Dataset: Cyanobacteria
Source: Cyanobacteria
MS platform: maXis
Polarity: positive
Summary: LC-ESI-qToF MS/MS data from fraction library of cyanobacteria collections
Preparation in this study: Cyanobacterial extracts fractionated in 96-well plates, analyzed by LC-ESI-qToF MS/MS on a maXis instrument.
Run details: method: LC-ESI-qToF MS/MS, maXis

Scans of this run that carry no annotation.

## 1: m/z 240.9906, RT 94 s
strong (>30%): 162.974 180.985
medium (5-30%): 178.971 198.994 135.117 202.979 179.003 196.065 147.957 134.976 164.972 98.070 158.024 221.933 179.977 198.009 199.077 144.992 116.972 195.124 198.912 223.133
weak (<5%): 178.001 200.991 240.992 163.977

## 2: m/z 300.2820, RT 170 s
strong (>30%): 300.279
medium (5-30%): 162.973 140.145 298.131 215.065 257.251 292.761 136.080
weak (<5%): 164.071 263.738 263.112 254.111 230.051 171.126 226.108 96.906 289.197 177.910 259.103 112.989 224.931 191.125 223.950 152.074 239.114 116.052 137.085 137.067 191.095 196.053 285.198 289.130 185.009

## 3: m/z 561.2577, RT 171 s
strong (>30%): 561.254
medium (5-30%): 559.195 294.205 365.006 283.138 263.189 489.241 393.186 300.775 476.009 490.301 214.992 342.171 428.085 262.106 278.182 425.060 510.680 519.287 528.482 373.168 428.159 457.214 480.195 537.084 113.062 186.089 268.135 536.499 221.139 311.013 319.183 332.000 545.965 271.072 341.104

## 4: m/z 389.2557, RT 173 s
strong (>30%): 389.252
medium (5-30%): 149.023 308.971 248.979 151.056 236.035 387.290 275.110 162.977 250.105 150.060 166.096 208.099 217.057 150.806 214.989 335.147 280.140 219.055 233.112 279.191 298.182 332.319 227.121 247.114 255.114 161.140 179.069 344.202 136.971 308.901 313.175 202.086 271.086 364.068 327.188

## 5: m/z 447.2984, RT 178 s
strong (>30%): 447.292
medium (5-30%): 400.280 227.171 412.291 237.079 267.002 445.247 177.011 249.086 80.081 378.684 197.102 409.758 335.180 419.185 379.075 350.066 381.259 407.196 367.389 142.109 261.172 201.086 211.071 357.183 439.134 268.108 400.885 417.687 215.126 312.186 413.335 113.062 147.122 358.979 94.027

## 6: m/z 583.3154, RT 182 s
strong (>30%): 583.308
medium (5-30%): 390.201 265.183 178.096 545.527 436.732 231.002 259.137 527.265 580.295 222.110 380.149 513.283 351.322 351.837 297.135 406.358 505.155 250.946 483.229 567.499 308.065 288.027 94.071 445.056 446.176 449.174 544.798 572.792 268.125 493.262 469.282 231.081 301.199 393.912 484.056

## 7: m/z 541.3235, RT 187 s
strong (>30%): 477.321 498.488 443.184 191.144 539.255 478.317 281.146 383.237 479.320 270.941 538.280 185.164 222.119 514.111 180.114
medium (5-30%): 418.020 517.161 437.264 442.324 452.722 519.494 303.687 355.188 488.659 211.028 331.106 466.449 521.050 501.172 319.047 363.251 486.229 519.693 384.896 509.703 278.207

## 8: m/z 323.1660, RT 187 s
strong (>30%): 323.162
medium (5-30%): 293.050 164.971 131.002 101.015 291.196 294.059 238.093 189.001 307.123 242.988 159.119 255.196 291.162 109.102 178.141 203.111 227.102 249.171 321.119 257.195 283.992 321.201 145.104 194.099 238.920 247.077 294.214 245.014 251.090 116.045 203.029 109.067 123.079 165.053 227.020

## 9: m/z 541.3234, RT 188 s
strong (>30%): 541.317
medium (5-30%): 477.320 447.309
weak (<5%): 478.322 442.263 281.129 483.347 331.126 191.100 304.111 498.495 219.222 267.157 489.486 415.267 485.232 484.060 538.294 217.121 334.189 456.176 519.204 149.952 250.174 259.086 363.222 408.173 408.664 229.080 263.095 288.078 433.285 449.270 291.078 292.900 324.232

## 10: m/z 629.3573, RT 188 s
strong (>30%): 629.349
medium (5-30%): 277.092 531.275 275.076 597.328 171.118 533.290 590.315 505.306 135.059 139.113 412.259 530.262 560.293 562.099 335.220 501.320 626.339 331.728 362.198 386.221 461.264 537.324 250.189 559.266 608.265 124.048 468.136 499.273 522.292 627.310
weak (<5%): 420.845 197.116 599.356 609.433 551.277

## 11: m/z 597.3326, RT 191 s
strong (>30%): 535.354 506.355 154.892 224.072 340.097 241.885 299.076 416.229 415.786 517.972 305.173 473.351 240.158 425.786 571.835 161.072 471.535 147.117 441.297 514.283 524.236 132.988 328.272 475.227 505.074 578.200 133.103 223.075 283.138 365.158 299.014 382.095 170.112 221.160 305.114 492.322

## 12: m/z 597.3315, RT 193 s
strong (>30%): 597.328 505.345
medium (5-30%): 535.362 499.262 536.366 471.742 372.153 181.124 322.869 353.249 490.200 595.401 159.123 543.113 319.840 374.171 363.100 556.332 521.356 169.104 322.172 439.047 441.343 491.361 265.129 307.147 385.791 456.074 500.327 394.145 519.095 567.916 300.193 321.144 328.232 412.854

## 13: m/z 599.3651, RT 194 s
strong (>30%): 599.358
medium (5-30%): 535.361 597.325 505.351 414.280 491.336 506.365 596.242
weak (<5%): 300.192 383.237 380.770 488.593 536.362 597.852 351.251 488.246 527.068 422.761 264.187 277.140 326.130 378.242 522.350 480.695 199.143 537.373 578.793 347.123 147.081 308.154 324.211 488.171 565.317 411.270 446.689 495.195

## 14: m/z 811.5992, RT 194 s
strong (>30%): 811.590
medium (5-30%): 809.571 392.732 197.130 528.055 539.349
weak (<5%): 139.075 567.257 531.348 239.141 697.523 730.330 163.119 249.152 337.274 300.216 443.184 453.252 707.829 795.559 300.188 399.154 575.366 600.877 684.561 226.949 293.111 298.935 325.147 345.220 533.129 574.717 396.764 511.192 734.401 807.943

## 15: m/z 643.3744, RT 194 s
strong (>30%): 643.366
medium (5-30%): 613.379 573.282 142.088 223.147 364.177 282.184 175.131 415.291 564.218 193.102 277.090 623.359 200.074 429.180 410.286 363.255 367.210 367.279 369.199 216.105 321.173 481.236 505.123 545.295 237.148 391.089 291.088 361.168 361.240 619.867 482.249 150.972 293.176 334.066 353.159

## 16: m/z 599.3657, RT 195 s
strong (>30%): 599.359
medium (5-30%): 535.360 536.362 597.324 491.333 505.351 506.345
weak (<5%): 463.737 441.290 509.273 552.282 310.234 304.194 493.364 519.358 132.042 264.191 347.717 503.139 445.336 447.274 270.938 437.368 492.324 507.334 344.231 368.244 440.335 197.116 137.095 235.897 521.464 433.250 523.256 383.271 384.241

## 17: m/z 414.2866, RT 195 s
strong (>30%): 414.281
medium (5-30%): 405.279 396.270 405.778 393.201 355.230 348.233 107.085 332.282 249.230 348.731 356.221 197.988 291.196 368.253 232.144 133.997 371.781 177.168 338.255 368.790 389.259 149.132 328.157 396.775 167.141 213.132 311.280 362.236 365.846 179.034 188.089 368.817 329.204 340.211 197.144

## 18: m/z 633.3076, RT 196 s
strong (>30%): 633.302 597.326 277.090
medium (5-30%): 598.325 278.090 414.286 303.226 343.216 505.315 278.121 612.394 599.330 631.377 506.224 275.075 191.023 579.341 164.867 527.246 542.371 277.130 411.282 130.081 533.203 345.238 630.348 159.105 274.127 490.204
weak (<5%): 275.163 353.301 631.263 455.020 279.065 347.161 399.174

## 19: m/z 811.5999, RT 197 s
strong (>30%): 811.590
medium (5-30%): 809.573
weak (<5%): 368.745 635.275 749.321 177.165 405.268 264.200 776.870 374.283 381.209 414.809 598.324 405.781 430.529 634.307 187.056 507.801 676.268 175.124 651.521 380.289 414.282 651.272 742.550 751.576 423.949 777.463 465.170 477.281 574.279 782.420 297.152 364.235 431.211 741.563

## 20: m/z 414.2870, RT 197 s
strong (>30%): 414.282
medium (5-30%): 396.271 405.276 397.270 368.294 405.780 359.289 378.264 350.285
weak (<5%): 396.770 282.231 233.154 260.189 188.114 341.779 311.705 275.211 285.202 355.744 268.194 348.231 399.289 189.125 346.223 405.897 117.068 277.226 332.276 211.074 322.269 252.161 295.228 296.198 344.197 360.254 379.148

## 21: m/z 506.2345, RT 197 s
strong (>30%): 506.229
medium (5-30%): 264.197 428.822 404.471 426.259 488.274 434.253 177.134 474.287 265.201 321.020 331.848
weak (<5%): 124.994 281.156 281.199 125.063 167.004 381.205 183.118 189.127 316.111 424.252 193.097 435.253 490.209 133.046 427.031 214.916 266.979 351.117 359.428 144.970 231.011 165.133 272.716 307.151

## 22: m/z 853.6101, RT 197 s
strong (>30%): 853.599
medium (5-30%): 793.566 302.202 547.304 688.237 136.981 229.080 820.412 851.590 195.118 345.716 533.994 753.374 241.099 219.972 579.028 666.205 423.236 163.172 776.565 165.069 516.347 811.592 159.118 243.143 445.202 533.382 743.695 795.223 305.177 348.185 653.147 713.059 174.135 371.171 387.274

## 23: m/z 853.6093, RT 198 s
strong (>30%): 853.599
medium (5-30%): 851.595 793.582 811.594 410.294 607.735 360.209 812.586 794.577
weak (<5%): 795.586 264.194 341.195 830.657 835.458 487.314 547.281 657.406 525.298 688.430 846.010 493.201 636.318 719.364 849.620 528.920 545.741 686.542 131.086 348.103 373.006 439.068 477.255 567.362 590.954 213.169 215.082

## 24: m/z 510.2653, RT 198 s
strong (>30%): 510.260
medium (5-30%): 508.224 414.809 508.306 421.241 507.231 177.128 468.205 501.102 221.124 357.153 486.265 326.663 405.268 397.241 468.256 147.081
weak (<5%): 228.090 499.037 393.916 482.237 181.064 369.196 411.214 179.082 477.260 315.161 323.144 414.281 448.128 485.068 123.086 289.146 414.209 163.076 291.105

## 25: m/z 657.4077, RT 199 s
strong (>30%): 657.402 593.405
medium (5-30%): 563.391 414.279 594.407 499.326 300.195 564.392 255.159 523.703 396.277 414.790 565.718 435.789 595.408 654.384 307.120 434.253 210.069 425.295 528.211 562.184 161.057 549.375 395.197 401.252 426.283 441.326 538.269 448.150 588.321 481.796 532.087 593.475 619.159 199.124

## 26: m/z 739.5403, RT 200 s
strong (>30%): 739.533
medium (5-30%): 737.513
weak (<5%): 687.684 414.782 310.683 360.028 358.210 456.762 147.117 188.116 357.247 712.220 678.422 737.388 673.342 183.177 551.338 716.895 594.907 676.811 498.220 618.401 722.559 213.158 357.081 191.141 212.090 472.892 652.517 157.896 434.253 569.354 240.053 264.107 712.443 149.132

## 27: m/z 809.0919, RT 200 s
strong (>30%): 414.281 809.094 405.275 740.544 414.781 343.259 807.468 396.404 406.799 794.984 312.682 352.240 125.098 305.219 739.532 408.278 759.920
medium (5-30%): 388.265 405.776 793.576 341.225 368.317 620.476 632.519 659.294 681.307 720.849 312.059 574.250 173.136 319.230 321.212 166.871 361.736 373.179 396.274

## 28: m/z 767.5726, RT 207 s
strong (>30%): 767.562
medium (5-30%): 715.555 733.557 751.572 133.098 698.540 680.531 163.116 616.265 150.101 654.393 664.736 572.705 752.565 191.114 243.133 347.283 365.313 565.107 600.720 296.994 151.111 158.967 302.264 717.598 135.124 171.120 458.196 753.588 115.072 301.216 383.146 627.280 697.547 151.143 169.124

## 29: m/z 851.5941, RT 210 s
strong (>30%): 851.587
medium (5-30%): 739.539 299.241 791.556 95.087 232.111 107.088 354.331 288.917 379.215 767.579 694.107 131.088 434.183 88.057 493.214 720.726 785.395 830.164 210.156 736.404 849.542 849.582 673.188 832.626 848.472 151.080 376.280 735.362 147.098 566.173 646.119 807.577 267.214 400.221 447.346

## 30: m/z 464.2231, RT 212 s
strong (>30%): 464.219
medium (5-30%): 336.094 344.157 418.199
weak (<5%): 427.784 245.135 350.900 130.106 262.889 387.955 425.285 462.235 370.757 395.707 446.184 140.043 161.130 312.003 321.208 402.684 456.805 173.099 241.096 370.251 403.207 189.130 223.140 385.158 354.248 271.085 309.922 371.221 388.830 399.692 457.153 364.170

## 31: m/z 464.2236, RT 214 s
strong (>30%): 464.219
medium (5-30%): 462.239 336.103 400.244
weak (<5%): 424.903 177.128 370.257 310.126 334.087 295.679 311.701 455.224 326.041 426.874 439.263 165.127 307.262 335.179 347.194 408.253 277.213 278.211 387.168 393.932 382.875 401.790 411.209 315.229 417.260 433.250 462.089 194.060 387.783 414.176 425.268 426.044

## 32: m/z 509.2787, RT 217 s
strong (>30%): 509.273
medium (5-30%): 506.227 507.280 137.069 431.152 378.091 498.681 364.196 390.715 507.231 357.682 224.146 259.092 443.221 506.308 443.108 382.056 455.223 165.091 491.200 376.761 436.303 226.958 237.084 379.838 397.918 453.148 493.429 381.955 412.663 449.249 493.252 329.083 350.885
weak (<5%): 428.977 507.362

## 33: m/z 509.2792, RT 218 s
strong (>30%): 509.272
medium (5-30%): 252.059 431.206 507.265 427.924 474.269 341.280 307.950 478.229 380.782 507.301 188.075 265.123 191.086 246.905 492.379 294.947 452.067 489.178 242.919 467.778 499.393 401.228 449.064 461.230 480.743 507.215 270.159 288.919 340.964 391.369 388.293 415.680 506.837 506.233
weak (<5%): 507.359

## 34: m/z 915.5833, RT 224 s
strong (>30%): 869.764 809.731 853.793 810.732 912.811 453.366 911.814 870.772
medium (5-30%): 827.734 854.790 913.830 811.732 871.761 409.322 828.751 812.742 579.487 271.038 813.736 810.594 578.505 425.357 913.766 443.230 751.628 571.479 485.958 877.821 389.307 397.306 289.994 865.448 329.328 424.356 577.967 628.584

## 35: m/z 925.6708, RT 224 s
strong (>30%): 922.214 853.795 854.800 923.218 855.796 922.794
medium (5-30%): 678.121 921.792 809.725 857.789 456.360 487.354 514.432 923.751 432.822 845.154 825.697 912.784 432.334 405.267 922.937 810.737 848.310 881.256 394.970 877.426 880.836 922.713 503.302 531.597 790.499 191.193 407.341 411.327 892.736 922.477

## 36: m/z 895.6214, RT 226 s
strong (>30%): 835.961 853.992 304.825 893.954 620.178 176.071 854.973 423.879 149.161 391.334 103.133 437.391 713.777 831.981 548.610 426.974 483.492 628.807 683.665 488.349 598.791 845.335 876.983 442.422 593.654 681.569 795.932 809.905 836.154 841.665 819.815 454.450 469.421 661.819 892.916
medium (5-30%): 890.943

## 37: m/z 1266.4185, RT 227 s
strong (>30%): 851.481 850.984 851.987 435.488 435.986 852.493
medium (5-30%): 853.986 436.487 355.391 437.483 852.989 813.965 869.953 436.032 871.947 405.463 870.954 854.987 853.490 378.425 405.989 832.995 405.958 851.617 382.405 821.962 352.385 387.948 538.084 847.454 853.799 436.989 699.852 657.776 681.995 820.963

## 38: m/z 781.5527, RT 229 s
strong (>30%): 721.851 722.854 117.121 549.627 778.891 185.211 779.872 733.904 217.205 499.153 589.660 676.808 681.658 779.543 403.087 466.438 449.466 337.347 519.508 737.770 747.892 165.167 523.599 763.045 763.854 768.900 771.800
medium (5-30%): 779.724 777.863

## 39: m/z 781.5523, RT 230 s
strong (>30%): 721.853 723.852 722.852
medium (5-30%): 159.191 213.208 356.432 411.474 761.726 203.235 310.383 424.453 437.409 358.430 708.390 779.875 623.698 725.882 770.491

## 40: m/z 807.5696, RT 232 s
strong (>30%): 437.194 805.545 804.094 390.282 393.228 183.090 391.230 760.208 745.419 287.125 667.421 390.113 623.437 419.212 644.519 296.716 576.640 117.070 253.993 339.242 420.231 425.210 321.211 622.702 687.844 713.541 715.115 727.223 278.214 804.538
